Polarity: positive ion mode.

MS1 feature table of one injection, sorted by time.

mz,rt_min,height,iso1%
113.963,13.44,2.1e1,-
241.883,13.44,1.7e1,-
840.505,13.45,2.0e1,-
896.428,13.45,1.5e1,-
145.958,13.46,2.1e1,-
895.441,13.46,1.2e1,-
154.966,13.47,1.7e1,-
113.015,13.49,3.2e1,-
182.963,13.49,2.5e1,-
184.985,13.50,5.1e1,-
241.888,13.52,1.4e1,-
337.272,13.53,5.5e1,26
895.421,13.53,1.9e1,-
158.966,13.54,2.2e1,-
165.990,13.56,2.9e1,-
491.277,13.56,5.0e1,-
101.071,13.57,1.2e1,-
145.961,13.57,1.2e1,-
509.288,13.59,3.5e1,-
639.118,13.59,2.3e1,-
511.735,13.60,1.5e1,-
473.267,13.61,3.8e1,-
271.091,13.61,3.5e1,-
290.609,13.61,6.2e1,-
987.514,13.61,3.5e1,66
271.096,13.61,3.1e1,39
578.192,13.61,2.5e1,52
861.455,13.61,1.3e1,-
861.478,13.62,1.9e1,-
521.232,13.62,1.7e1,-
641.130,13.62,1.7e1,-
139.986,13.63,6.2e1,-
304.972,13.63,4.5e1,-
537.191,13.63,3.4e1,-
291.608,13.63,2.4e1,-
417.248,13.63,1.6e1,-
607.171,13.63,1.4e1,-
154.970,13.63,1.3e1,-
511.228,13.64,2.7e1,-
542.186,13.64,2.1e1,-
536.194,13.65,2.5e1,-
685.132,13.65,1.5e1,-
484.264,13.66,1.7e1,-
101.009,13.66,1.2e1,-
712.198,13.66,1.2e1,-
141.983,13.67,3.8e1,-
270.593,13.68,1.3e1,-
144.990,13.68,1.2e1,-
141.956,13.69,1.8e1,-
641.117,13.69,1.3e1,-
100.011,13.72,2.0e1,-
304.975,13.72,1.7e1,-
256.918,13.72,1.4e1,-
182.967,13.73,3.1e1,-
241.888,13.73,1.8e1,-
156.992,13.73,1.3e1,-
839.500,13.75,4.7e1,-
417.240,13.75,2.3e1,26
861.486,13.75,1.3e1,-
184.984,13.76,4.9e1,-
186.974,13.76,3.0e1,-
337.275,13.76,2.9e1,-
110.018,13.76,2.0e1,-
158.960,13.78,1.7e1,-
243.885,13.78,3.7e1,-
284.910,13.78,1.7e1,-
524.367,13.79,3.7e1,-
182.961,13.79,2.5e1,-
241.881,13.80,2.0e1,-
861.466,13.80,1.3e1,-
101.507,13.80,1.2e1,-
141.986,13.81,3.5e1,-
145.957,13.81,2.3e1,-
256.913,13.81,1.3e1,-
186.982,13.82,3.7e1,-
184.988,13.83,5.7e1,-
284.914,13.83,2.1e1,-
125.973,13.83,1.3e1,-
840.499,13.84,2.3e1,-
117.959,13.84,1.5e1,-
113.965,13.85,1.7e1,-
154.973,13.85,1.4e1,-
141.983,13.86,4.8e1,-
839.496,13.89,4.2e1,-
243.889,13.89,4.1e1,-
417.234,13.89,2.2e1,-
895.422,13.89,1.9e1,-
113.960,13.89,1.3e1,-
143.963,13.89,5.1e1,-
182.965,13.89,3.4e1,-
165.989,13.90,2.1e1,-
896.412,13.90,1.3e1,-
142.992,13.92,1.7e1,-
862.492,13.92,1.5e1,-
897.406,13.94,1.5e1,-
117.958,13.94,1.2e1,-
245.880,13.95,1.9e1,-
313.906,13.95,1.3e1,-
223.991,13.98,1.6e1,-
101.011,13.98,1.4e1,-
